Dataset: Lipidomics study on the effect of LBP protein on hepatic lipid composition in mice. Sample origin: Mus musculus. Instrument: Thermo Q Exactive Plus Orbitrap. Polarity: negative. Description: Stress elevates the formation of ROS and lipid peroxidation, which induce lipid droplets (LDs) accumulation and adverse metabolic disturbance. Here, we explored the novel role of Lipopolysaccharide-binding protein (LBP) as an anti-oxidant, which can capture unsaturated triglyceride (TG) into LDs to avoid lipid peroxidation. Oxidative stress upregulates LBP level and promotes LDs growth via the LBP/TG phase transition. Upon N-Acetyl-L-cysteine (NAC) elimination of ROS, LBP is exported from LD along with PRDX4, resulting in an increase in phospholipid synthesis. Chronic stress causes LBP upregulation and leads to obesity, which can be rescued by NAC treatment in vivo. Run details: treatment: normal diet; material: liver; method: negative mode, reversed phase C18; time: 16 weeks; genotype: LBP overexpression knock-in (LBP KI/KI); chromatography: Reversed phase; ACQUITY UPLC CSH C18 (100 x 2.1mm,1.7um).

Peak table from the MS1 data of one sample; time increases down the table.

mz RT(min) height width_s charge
536.8808 12.28 1.2e5 29 -
666.8370 12.28 1.0e5 32 -
666.5560 12.28 4.9e4 6 -
219.8436 12.28 4.4e4 30 -
676.5855 12.31 8.7e4 7 1
1016.7214 12.33 2.8e5 7 1
814.6368 12.33 1.7e5 8 1
846.6635 12.33 1.4e5 7 -
704.5558 12.33 9.2e4 6 -
928.6211 12.33 9.1e4 13 1
902.6060 12.33 8.1e4 7 -
1139.5738 12.35 1.9e5 8 1
1197.6049 12.35 1.9e5 8 1
500.3646 12.35 1.4e5 55 -
221.0229 12.35 1.3e5 32 -
294.1771 12.35 7.4e4 15 -
527.3921 12.35 7.1e4 19 -
221.1529 12.35 6.1e4 15 -
214.4175 12.38 3.7e5 7 -
1129.6183 12.38 3.6e5 10 1
1003.6010 12.38 3.4e5 8 1
983.6152 12.38 3.2e5 10 1
1055.6156 12.38 3.0e5 8 1
1671.3462 12.38 2.9e5 6 -
939.5773 12.38 2.8e5 7 1
1071.5866 12.38 2.4e5 8 1
874.6605 12.38 2.3e5 7 1
909.6341 12.38 2.2e5 8 1
214.6684 12.38 1.9e5 7 -
942.6424 12.38 1.9e5 7 1
971.6519 12.38 1.8e5 7 1
941.6317 12.38 1.7e5 8 -
377.2703 12.38 1.7e5 15 -
1051.6021 12.38 1.7e5 11 1
1009.6191 12.38 1.6e5 7 1
214.4241 12.38 1.6e5 8 -
1002.5968 12.38 1.4e5 6 -
1738.3291 12.38 1.3e5 6 1
1007.5640 12.38 1.2e5 7 -
1207.5602 12.38 1.2e5 7 -
1191.5870 12.38 1.1e5 8 1
1039.6382 12.38 1.0e5 6 1
390.8679 12.38 1.0e5 11 -
999.5997 12.38 9.6e4 6 1
361.1609 12.38 8.9e4 12 -
1265.5907 12.38 8.7e4 7 -
802.5561 12.38 8.4e4 24 -
214.6750 12.38 8.3e4 6 -
1077.6073 12.38 8.1e4 8 1
1070.5820 12.38 7.7e4 7 -
231.4147 12.38 6.9e4 6 -
931.6131 12.38 6.7e4 6 -
460.3275 12.38 6.3e4 23 -
298.9999 12.38 5.8e4 10 -
202.9380 12.38 5.5e4 17 -
527.3557 12.38 5.1e4 157 -
1129.5501 12.38 5.0e4 7 -
887.6515 12.38 4.9e4 12 -
271.1534 12.38 4.8e4 43 -
283.1531 12.38 4.6e4 15 -
245.1013 12.38 4.5e4 25 -
279.8548 12.38 4.4e4 32 -
405.2646 12.38 4.3e4 8 -
990.7034 12.40 2.6e5 7 1
1123.6009 12.40 2.0e5 8 1
230.9540 12.40 1.9e5 17 -
214.9982 12.40 1.5e5 22 -
306.9352 12.40 1.3e5 44 -
1119.5862 12.40 1.1e5 8 1
285.9066 12.40 8.5e4 13 -
316.0341 12.40 7.2e4 17 -
215.0237 12.40 6.9e4 45 -
271.1170 12.40 6.7e4 32 -
215.0672 12.40 6.4e4 28 -
239.9477 12.40 6.3e4 66 -
215.9862 12.40 6.2e4 6 -
214.1433 12.40 6.2e4 40 -
936.6662 12.40 6.1e4 6 -
390.9034 12.40 6.0e4 13 -
1047.5842 12.40 4.6e4 10 -
253.1428 12.40 4.4e4 37 -
780.5873 12.42 2.7e5 7 1
236.1035 12.42 9.7e4 14 -
214.9522 12.42 6.6e4 22 -
241.1791 12.42 6.1e4 24 -
230.0473 12.42 5.8e4 17 -
201.9391 12.42 5.0e4 26 -
301.5414 12.42 5.0e4 12 -
700.4773 12.42 4.9e4 26 -
763.5725 12.42 4.8e4 10 -
297.1687 12.42 4.6e4 134 -
380.2690 12.42 4.5e4 36 -
522.1921 12.42 4.2e4 18 -
977.5838 12.44 2.1e5 7 1
863.6808 12.44 2.0e5 7 -
1247.3017 12.44 1.5e5 6 -
223.0265 12.44 1.2e5 7 -
344.1331 12.44 1.0e5 14 -
491.3563 12.44 9.6e4 19 -
493.2390 12.44 9.4e4 12 -
255.1220 12.44 7.8e4 25 -
204.9550 12.44 7.2e4 30 -
976.5811 12.44 7.2e4 7 -
805.6183 12.44 6.8e4 14 -
798.5587 12.44 6.6e4 8 -
243.0856 12.44 6.3e4 19 -
289.1273 12.44 6.1e4 28 -
282.2499 12.44 5.3e4 17 -
1103.6034 12.47 3.9e5 8 1
889.6135 12.47 3.7e5 8 1
683.5239 12.47 2.4e5 7 -
1029.5997 12.47 2.3e5 7 1
961.6128 12.47 2.3e5 8 1
771.6306 12.47 2.2e5 7 1
957.6012 12.47 2.2e5 8 1
207.9137 12.47 2.1e5 7 -
1045.5735 12.47 1.8e5 8 -
1097.5872 12.47 1.7e5 8 1
913.5617 12.47 1.6e5 7 1
1113.5595 12.47 1.6e5 7 1
883.6172 12.47 1.4e5 7 -
1025.5884 12.47 1.4e5 8 1
208.1646 12.47 1.1e5 7 -
1239.5790 12.47 1.0e5 7 -
1165.5740 12.47 9.8e4 7 1
1181.5470 12.47 8.2e4 7 -
1233.5602 12.47 7.5e4 7 -
945.6367 12.47 7.4e4 7 1
1081.6084 12.47 7.3e4 5 -
981.5499 12.47 7.1e4 5 -
973.5854 12.47 6.9e4 8 -
289.8835 12.47 6.1e4 36 -
1041.5720 12.47 5.1e4 13 -
412.8497 12.47 4.8e4 16 -
224.9111 12.47 4.8e4 5 -
303.1429 12.47 4.4e4 106 -
271.0054 12.47 4.3e4 24 -
203.0907 12.47 4.2e4 26 -
1171.5893 12.49 1.8e5 7 1
217.1060 12.49 6.9e4 22 -
1161.5627 12.49 6.0e4 6 -
1095.5734 12.49 5.4e4 5 -
396.8901 12.51 5.2e4 120 -
709.5396 12.54 1.5e5 7 -
410.8620 12.54 6.0e4 55 -
737.5893 12.54 4.4e4 11 -
844.6475 12.56 2.2e5 7 1
393.8913 12.56 5.9e4 149 -
763.6058 12.58 1.6e5 7 1
912.6682 12.58 5.9e4 5 -
468.8322 12.58 4.5e4 28 -
440.8858 12.60 9.0e4 65 -
316.8849 12.60 4.6e4 59 -
260.7702 12.63 4.3e4 54 -
756.5872 12.65 2.2e5 5 1
886.6505 12.65 1.3e5 7 -
840.5697 12.67 1.7e5 7 1
908.5571 12.67 8.5e4 7 -
798.5982 12.70 1.6e5 10 1
588.6879 12.70 7.9e4 15 -
732.5729 12.70 7.8e4 5 -
708.8249 12.70 7.2e4 29 -
587.6870 12.70 4.2e4 10 -
527.4436 12.72 8.2e4 6 -
802.8133 12.72 5.4e4 30 -
686.8340 12.72 5.2e4 54 -
492.8956 12.72 4.7e4 58 -
468.8937 12.74 1.5e5 61 -
540.9012 12.74 5.1e4 26 -
1163.7445 12.74 4.6e4 8 -
594.8396 12.74 4.5e4 15 -
536.8195 12.74 4.3e4 11 -
990.6440 12.76 1.5e5 7 -
804.5717 12.76 6.2e4 43 -
498.8462 12.76 5.3e4 77 -
789.6206 12.76 5.1e4 6 -
636.8239 12.76 5.0e4 25 -
540.8180 12.76 4.8e4 59 -
325.8601 12.76 4.8e4 73 -
395.9056 12.76 4.4e4 28 -
871.6567 12.79 2.3e5 7 -
927.6741 12.79 1.2e5 6 1
822.5968 12.79 1.1e5 6 -
576.8601 12.79 8.5e4 61 -
808.5277 12.79 6.1e4 7 -
1189.7584 12.79 5.5e4 15 -
384.8724 12.79 5.1e4 43 -
537.8974 12.79 4.6e4 29 -
648.8508 12.79 4.6e4 25 -
758.5876 12.81 2.7e5 4 -
703.5780 12.81 1.4e5 6 -
370.8841 12.81 6.5e4 29 -
726.6217 12.81 5.2e4 8 -
782.8271 12.81 4.6e4 21 -
792.8559 12.81 4.5e4 26 -
488.8904 12.83 6.6e4 58 -
566.9000 12.83 6.3e4 17 -
702.8080 12.83 5.8e4 30 -
712.8343 12.83 5.5e4 43 -
514.8167 12.83 4.5e4 57 -
